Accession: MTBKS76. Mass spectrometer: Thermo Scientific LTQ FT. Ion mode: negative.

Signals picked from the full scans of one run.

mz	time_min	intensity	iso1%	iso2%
1220.537	31.67	2.2e3	-	-
586.205	31.71	8.8e3	31	-
1150.533	31.71	5.3e3	78	-
554.179	31.71	4.3e3	-	-
485.165	31.71	2.6e3	-	-
1042.648	31.71	2.0e3	-	-
723.290	31.71	1.9e3	-	-
549.199	31.75	1.4e4	27	-
417.177	31.75	9.4e3	21	-
710.267	31.75	7.7e3	36	-
162.954	31.75	4.4e3	-	-
429.131	31.75	4.2e3	-	-
373.187	31.75	4.2e3	-	-
1049.296	31.75	4.0e3	46	74
1284.591	31.75	3.5e3	80	-
834.366	31.75	2.6e3	-	-
637.148	31.75	2.5e3	-	-
623.163	31.79	2.3e3	-	-
283.061	31.79	2.0e3	-	-
1099.687	31.83	3.2e3	73	-
551.174	31.83	1.9e3	-	-
589.162	31.87	7.5e3	23	62
483.186	31.87	6.9e3	19	-
429.177	31.87	3.6e3	-	-
530.899	31.87	2.5e3	-	-
718.303	31.87	2.5e3	-	-
657.151	31.87	2.1e3	-	-
405.169	31.87	2.0e3	-	-
460.914	31.91	7.4e3	-	-
484.078	31.91	3.9e3	-	-
416.908	31.91	3.1e3	-	-
1168.545	31.95	3.5e3	-	-
304.113	31.95	2.1e3	-	-
503.120	32.00	2.1e3	-	-
406.062	32.00	2.0e3	-	-
557.261	32.00	1.9e3	-	-
571.074	32.00	1.9e3	-	-
278.918	32.03	2.6e3	-	-
426.135	32.03	1.9e3	-	-
829.324	32.07	2.1e3	-	-
798.338	32.11	5.5e3	62	-
949.469	32.15	9.3e3	49	-
1126.571	32.15	7.8e3	52	-
339.124	32.15	2.7e3	-	-
478.061	32.15	2.7e3	-	-
1213.592	32.19	1.0e4	59	19
633.182	32.19	8.9e3	31	-
739.159	32.19	7.9e3	34	61
1259.600	32.19	7.0e3	65	23
160.957	32.19	6.7e3	-	-
555.165	32.19	3.9e3	-	-
652.296	32.19	3.2e3	80	-
701.171	32.19	1.8e3	-	-
1061.244	32.19	1.8e3	-	-
503.178	32.23	1.8e4	25	-
677.142	32.23	3.8e3	-	-
1218.522	32.23	3.8e3	47	-
571.166	32.23	3.5e3	-	-
723.291	32.23	3.2e3	-	-
679.139	32.23	1.8e3	-	-
1162.532	32.27	1.5e4	61	22
1268.511	32.27	5.1e3	75	102
1084.514	32.27	4.2e3	47	65
316.948	32.27	3.1e3	-	-
1048.539	32.27	2.8e3	65	-
1230.520	32.27	2.3e3	-	-
380.129	32.31	3.9e3	-	-
444.091	32.34	3.0e3	-	-
417.094	32.34	2.7e3	-	-
397.155	32.34	2.7e3	-	-
373.141	32.43	7.0e3	21	-
1250.550	32.43	2.3e3	-	-
1110.540	32.43	2.2e3	71	-
548.090	32.47	1.2e4	31	66
310.109	32.47	9.3e3	22	-
442.113	32.47	8.3e3	22	-
677.231	32.47	4.9e3	33	-
419.147	32.47	3.7e3	-	-
616.078	32.47	2.9e3	-	-
364.097	32.47	2.9e3	-	-
510.100	32.47	2.3e3	-	-
618.074	32.47	1.9e3	-	-
703.253	32.47	1.8e3	-	-
479.251	32.51	2.0e3	-	-
798.336	32.55	1.9e3	-	-
348.920	32.59	5.8e3	-	-
1120.525	32.59	5.3e3	66	-
685.237	32.59	2.3e3	-	-
590.055	32.63	6.0e3	27	-
1166.527	32.63	2.3e3	-	-
350.917	32.67	4.4e3	-	-
505.136	32.67	3.0e3	-	-
464.909	32.71	4.4e3	-	-
962.502	32.71	3.8e3	35	-
283.062	32.79	2.0e3	-	-
691.264	32.82	8.0e3	37	-
207.060	32.86	5.5e3	-	-
1232.537	32.89	1.1e4	59	-
1050.553	32.89	1.1e4	51	-
1226.520	32.89	8.3e3	-	-
1338.514	32.89	6.3e3	60	-
1183.564	32.89	4.4e3	-	-
697.214	32.89	4.1e3	-	-
836.362	32.89	2.4e3	-	-
569.077	32.91	3.3e3	-	-
481.176	32.94	3.6e3	-	-
1236.512	32.96	1.6e4	77	-
1260.469	32.96	9.0e3	-	-
1153.670	32.96	8.2e3	-	-
1213.458	32.96	7.4e3	-	-
1194.560	32.96	7.1e3	-	-
1319.659	32.96	5.4e3	-	-
1182.566	32.96	5.1e3	-	-
1265.575	32.96	3.8e3	-	-
268.962	32.96	3.0e3	-	-
1196.575	32.99	1.6e4	56	19
1204.514	32.99	1.4e4	69	21
1455.654	32.99	1.3e4	81	-
1252.477	32.99	1.2e4	44	60
1153.048	32.99	7.6e3	-	-
1174.528	32.99	6.0e3	107	-
1321.658	32.99	5.9e3	-	-
1221.037	32.99	5.7e3	-	-
723.291	32.99	4.6e3	-	-
1152.293	32.99	3.3e3	-	-
1215.690	32.99	1.9e3	-	-
1169.541	33.01	1.2e4	52	52
1350.499	33.01	8.7e3	87	-
160.957	33.01	8.2e3	-	-
162.954	33.01	6.1e3	-	-
1256.456	33.01	5.1e3	-	-
1320.664	33.07	4.0e3	-	-
1322.659	33.07	3.7e3	-	-
1213.680	33.09	8.1e3	-	-
219.966	33.09	4.8e3	-	-
867.299	33.09	2.7e3	-	-
660.293	33.12	3.5e3	-	-
1033.281	33.16	2.8e3	-	-
636.268	33.20	3.9e3	-	-
501.235	33.20	2.4e3	-	-
525.160	33.20	2.2e3	-	-
1211.575	33.24	1.1e4	63	27
413.182	33.24	7.9e3	-	-
457.172	33.24	2.9e3	-	-
417.094	33.27	2.6e3	-	-
1223.557	33.32	4.2e3	-	-
563.178	33.32	2.8e3	-	-
1144.537	33.32	2.5e3	-	-
917.239	33.36	1.9e4	41	14
717.310	33.36	1.6e4	82	-
1343.617	33.36	9.6e3	57	27
592.052	33.36	4.7e3	-	-
697.214	33.36	4.5e3	-	-
751.303	33.36	3.5e3	-	-
631.262	33.36	3.4e3	-	-
804.293	33.36	2.6e3	60	-
705.336	33.36	2.4e3	-	-
1458.611	33.36	2.1e3	-	-
424.922	33.40	1.8e3	-	-
348.920	33.44	5.8e3	-	-
464.908	33.44	4.8e3	-	-
753.301	33.48	1.1e4	38	12
460.914	33.48	7.6e3	-	-
442.926	33.48	4.9e3	-	-
549.199	33.48	3.6e3	27	-
569.076	33.48	2.7e3	-	-
1122.540	33.52	5.1e3	52	-
534.236	33.52	2.6e3	-	-
866.303	33.52	2.4e3	-	-
719.197	33.52	1.9e3	-	-
1156.502	33.52	1.8e3	-	-
1094.544	33.56	3.5e3	53	-
287.953	33.60	2.4e3	-	-
418.905	33.60	1.8e3	-	-
607.205	33.64	7.0e3	31	-
463.256	33.64	2.0e3	-	-
563.215	33.64	2.0e3	-	-
774.308	33.68	3.2e3	72	-
565.194	33.68	2.8e3	-	-
1009.426	33.68	2.2e3	-	-
248.961	33.68	2.1e3	-	-
1375.643	33.68	1.8e3	-	-
1169.442	33.72	1.7e4	64	81
160.957	33.72	8.2e3	-	-
1085.445	33.72	6.9e3	55	-
1079.428	33.72	6.5e3	57	-
1191.422	33.72	6.2e3	65	76
1007.429	33.72	5.9e3	-	-
887.229	33.72	5.3e3	49	-
949.970	33.72	5.0e3	-	-
1099.686	33.72	4.0e3	-	-
717.310	33.72	3.9e3	81	-
1029.396	33.72	3.7e3	-	-
1031.396	33.72	3.3e3	-	-
971.450	33.72	3.1e3	-	-
1298.577	33.72	3.0e3	56	-
1042.648	33.72	2.6e3	-	-
1147.418	33.72	2.3e3	-	-
1050.299	33.72	2.2e3	-	-
735.090	33.72	1.9e3	-	-
